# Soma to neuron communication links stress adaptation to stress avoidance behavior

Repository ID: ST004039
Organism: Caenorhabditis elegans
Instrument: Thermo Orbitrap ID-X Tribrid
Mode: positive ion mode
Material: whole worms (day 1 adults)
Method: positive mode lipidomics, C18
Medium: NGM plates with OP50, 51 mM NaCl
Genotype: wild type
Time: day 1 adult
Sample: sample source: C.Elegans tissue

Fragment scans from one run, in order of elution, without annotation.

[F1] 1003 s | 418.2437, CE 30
DOMINANT (50-100%)	88.1121 132.9358
INTERMEDIATE (15-50%)	105.8517 235.9379

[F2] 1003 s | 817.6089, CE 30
DOMINANT (50-100%)	184.0733
MINOR (0-15%)	86.0963 185.0764 124.9994 104.1066

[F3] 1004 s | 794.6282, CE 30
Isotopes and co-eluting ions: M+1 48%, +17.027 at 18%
DOMINANT (50-100%)	184.0735 132.1384
INTERMEDIATE (15-50%)	768.4360

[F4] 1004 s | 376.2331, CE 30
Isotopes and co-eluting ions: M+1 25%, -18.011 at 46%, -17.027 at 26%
DOMINANT (50-100%)	88.1120 59.0603
INTERMEDIATE (15-50%)	97.8545 101.0598 160.8189 125.0953

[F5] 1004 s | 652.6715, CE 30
DOMINANT (50-100%)	88.1119
MINOR (0-15%)	367.2853 353.2711 533.4549

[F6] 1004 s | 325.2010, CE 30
DOMINANT (50-100%)	163.7821 296.5813 152.0724

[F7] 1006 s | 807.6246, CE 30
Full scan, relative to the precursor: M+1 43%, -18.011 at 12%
DOMINANT (50-100%)	184.0733
INTERMEDIATE (15-50%)	185.0775
MINOR (0-15%)	96.3021 126.3586

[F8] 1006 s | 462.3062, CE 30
DOMINANT (50-100%)	59.0602 88.1119 203.9430 224.1119

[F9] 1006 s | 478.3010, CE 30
DOMINANT (50-100%)	88.1119
MINOR (0-15%)	340.3541 149.2450 59.3655 84.6300 117.3209

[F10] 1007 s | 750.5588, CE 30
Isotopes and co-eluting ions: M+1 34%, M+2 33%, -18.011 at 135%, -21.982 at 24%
DOMINANT (50-100%)	88.1119
MINOR (0-15%)	626.5869 102.0265 385.7370 410.9153 530.0362 536.1856

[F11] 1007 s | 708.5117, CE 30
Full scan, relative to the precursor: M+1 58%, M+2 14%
DOMINANT (50-100%)	551.3270 495.2665 607.3927
INTERMEDIATE (15-50%)	663.4509 567.5609 85.1012

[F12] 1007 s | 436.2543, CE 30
DOMINANT (50-100%)	149.0231
INTERMEDIATE (15-50%)	167.0336 238.9870 111.0813 187.9985 272.8096
MINOR (0-15%)	206.9298 187.8745

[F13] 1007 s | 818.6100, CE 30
DOMINANT (50-100%)	184.0733
MINOR (0-15%)	185.0766 86.0963 124.9996 104.1067

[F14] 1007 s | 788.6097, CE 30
DOMINANT (50-100%)	184.0733
MINOR (0-15%)	185.0765 86.0963 124.9995 104.1070

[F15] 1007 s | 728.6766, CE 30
DOMINANT (50-100%)	89.8852 297.3235 159.1951 338.4002

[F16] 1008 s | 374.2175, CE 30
DOMINANT (50-100%)	228.3078 149.2023 131.0097 247.8226 107.5316 342.2428 52.2058

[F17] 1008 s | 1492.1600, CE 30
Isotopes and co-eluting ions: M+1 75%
DOMINANT (50-100%)	619.5658 620.5693 591.5714 592.5741
MINOR (0-15%)	184.0735 621.5781 308.2954 1463.2662 322.3110 674.0303 241.1552 619.4666

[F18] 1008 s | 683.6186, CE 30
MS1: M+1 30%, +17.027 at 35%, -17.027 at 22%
DOMINANT (50-100%)	659.9036 386.5574 109.7072 139.9979 99.8267 154.1031

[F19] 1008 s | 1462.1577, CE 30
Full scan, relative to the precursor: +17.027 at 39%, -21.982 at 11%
DOMINANT (50-100%)	591.5704
INTERMEDIATE (15-50%)	339.2873 184.0738
MINOR (0-15%)	392.2941 607.4810 308.2943 592.5746 243.8221 770.7954

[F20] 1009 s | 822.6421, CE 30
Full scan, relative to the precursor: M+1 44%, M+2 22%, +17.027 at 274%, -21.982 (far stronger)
DOMINANT (50-100%)	822.6417 184.0732
INTERMEDIATE (15-50%)	185.0766 186.0774
MINOR (0-15%)	536.4871

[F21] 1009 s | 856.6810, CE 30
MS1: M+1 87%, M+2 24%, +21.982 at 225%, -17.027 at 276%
DOMINANT (50-100%)	184.0738
INTERMEDIATE (15-50%)	197.0817 710.0887 856.6813 182.8706

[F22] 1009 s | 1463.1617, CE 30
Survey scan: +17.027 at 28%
DOMINANT (50-100%)	591.5710
MINOR (0-15%)	592.5723 308.2966 184.0736 339.2906 309.3157 425.3008 353.3068

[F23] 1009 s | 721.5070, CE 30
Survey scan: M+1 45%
DOMINANT (50-100%)	397.9250 321.5559

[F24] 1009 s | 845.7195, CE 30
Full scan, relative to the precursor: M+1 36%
DOMINANT (50-100%)	184.0728 250.2524
INTERMEDIATE (15-50%)	602.5842
MINOR (0-15%)	192.2912

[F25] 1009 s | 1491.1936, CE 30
DOMINANT (50-100%)	619.5662 591.5689
INTERMEDIATE (15-50%)	592.5753
MINOR (0-15%)	365.3066 617.5909 593.5833 366.3095 440.3895 253.2491 273.3337 1085.5491

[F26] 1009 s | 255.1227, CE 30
DOMINANT (50-100%)	97.0639 57.5409 135.1769 54.7518

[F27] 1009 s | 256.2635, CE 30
DOMINANT (50-100%)	256.2638
INTERMEDIATE (15-50%)	215.8008 99.1351 221.2547

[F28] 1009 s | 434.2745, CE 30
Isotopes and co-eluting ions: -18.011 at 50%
DOMINANT (50-100%)	66.1037 89.8309 51.5137 158.8441 79.3683

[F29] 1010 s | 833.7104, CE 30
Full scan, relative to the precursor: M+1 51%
DOMINANT (50-100%)	102.1275
INTERMEDIATE (15-50%)	591.5693
MINOR (0-15%)	184.0731 473.2978 196.1613 563.2661

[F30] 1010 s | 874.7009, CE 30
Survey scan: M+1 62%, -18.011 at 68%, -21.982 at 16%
DOMINANT (50-100%)	184.0730
MINOR (0-15%)	816.6503 275.3957 106.0431

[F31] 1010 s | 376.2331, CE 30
DOMINANT (50-100%)	162.6111 316.2505 57.4691 63.2657

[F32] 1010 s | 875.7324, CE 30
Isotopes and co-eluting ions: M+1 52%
DOMINANT (50-100%)	184.0732
MINOR (0-15%)	185.0752 143.1731 287.1905 286.2628

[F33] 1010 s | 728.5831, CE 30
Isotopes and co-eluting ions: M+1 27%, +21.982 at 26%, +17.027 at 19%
DOMINANT (50-100%)	409.3285
INTERMEDIATE (15-50%)	159.1014 98.0387 267.2119

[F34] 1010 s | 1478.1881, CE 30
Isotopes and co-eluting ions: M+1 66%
DOMINANT (50-100%)	591.5679
INTERMEDIATE (15-50%)	184.0730 390.4465 158.0421

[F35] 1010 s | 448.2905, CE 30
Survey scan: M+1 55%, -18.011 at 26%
DOMINANT (50-100%)	88.1119
INTERMEDIATE (15-50%)	376.3035 185.0244 377.1630 116.0780 203.9819

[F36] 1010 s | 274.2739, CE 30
DOMINANT (50-100%)	274.2742
INTERMEDIATE (15-50%)	218.0245 94.5113 96.9577 72.5912 139.2823

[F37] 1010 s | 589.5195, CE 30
DOMINANT (50-100%)	95.0852 589.5266 81.0699 135.1170 489.3093 69.0699 67.0546 477.1655 149.9041 206.9314

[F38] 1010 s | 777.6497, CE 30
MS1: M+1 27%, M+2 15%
DOMINANT (50-100%)	184.0730
INTERMEDIATE (15-50%)	606.5494
MINOR (0-15%)	636.6163 93.9276

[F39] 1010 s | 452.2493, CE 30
DOMINANT (50-100%)	89.0598 239.1486 293.8335 114.8766 441.7429
INTERMEDIATE (15-50%)	351.1144 68.9301 353.2258

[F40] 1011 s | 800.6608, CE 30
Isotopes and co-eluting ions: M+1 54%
DOMINANT (50-100%)	250.2528 184.0732
INTERMEDIATE (15-50%)	602.5870 238.2528
MINOR (0-15%)	236.2370 268.2632 620.5974 617.5494 590.5878 604.6021 370.3679 251.2580 185.0762 224.2371 603.5922 86.0963 121.1011 95.0853 800.6671 352.3589 135.1162 125.0000 782.6500 123.1166 97.1008 233.2267 252.2682 109.1011

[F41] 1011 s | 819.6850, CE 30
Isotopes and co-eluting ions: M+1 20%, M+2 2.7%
DOMINANT (50-100%)	184.0732
INTERMEDIATE (15-50%)	185.0765 186.0774
MINOR (0-15%)	86.0965 187.0815 125.0001 104.1067 127.9713 88.1124 95.8932

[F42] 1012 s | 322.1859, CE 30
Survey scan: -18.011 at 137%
DOMINANT (50-100%)	124.8610 226.1391 76.1475 109.8919 64.1292

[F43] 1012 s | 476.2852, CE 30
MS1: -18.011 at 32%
DOMINANT (50-100%)	168.5045 107.0489 333.8545 137.1043 61.4513 53.7044 107.7956

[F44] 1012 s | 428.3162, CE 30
DOMINANT (50-100%)	224.4775 78.5625 55.4083 250.2509 81.8190 92.1309 138.8379 124.9701

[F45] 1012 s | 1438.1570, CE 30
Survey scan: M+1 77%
DOMINANT (50-100%)	184.0740
INTERMEDIATE (15-50%)	591.5743 680.6057 345.2828 456.1190

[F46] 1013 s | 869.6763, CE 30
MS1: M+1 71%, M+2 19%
DOMINANT (50-100%)	184.0726 821.7993 448.7049

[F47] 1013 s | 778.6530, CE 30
DOMINANT (50-100%)	184.0727 326.2442 314.0574 117.9407 376.7922 84.1166 134.0295

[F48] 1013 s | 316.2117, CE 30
DOMINANT (50-100%)	316.2137 109.3242 71.2277 53.7152 218.5541 201.2607 73.7110 150.0534

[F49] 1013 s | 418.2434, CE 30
DOMINANT (50-100%)	88.1118 74.0963
INTERMEDIATE (15-50%)	155.8862 151.1469

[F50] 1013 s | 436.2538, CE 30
DOMINANT (50-100%)	149.0231
INTERMEDIATE (15-50%)	167.0343
MINOR (0-15%)	71.0855 170.9635 102.9151

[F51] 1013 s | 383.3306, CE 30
DOMINANT (50-100%)	383.3303
INTERMEDIATE (15-50%)	55.4883 85.6959 161.7149 132.2861 77.6132
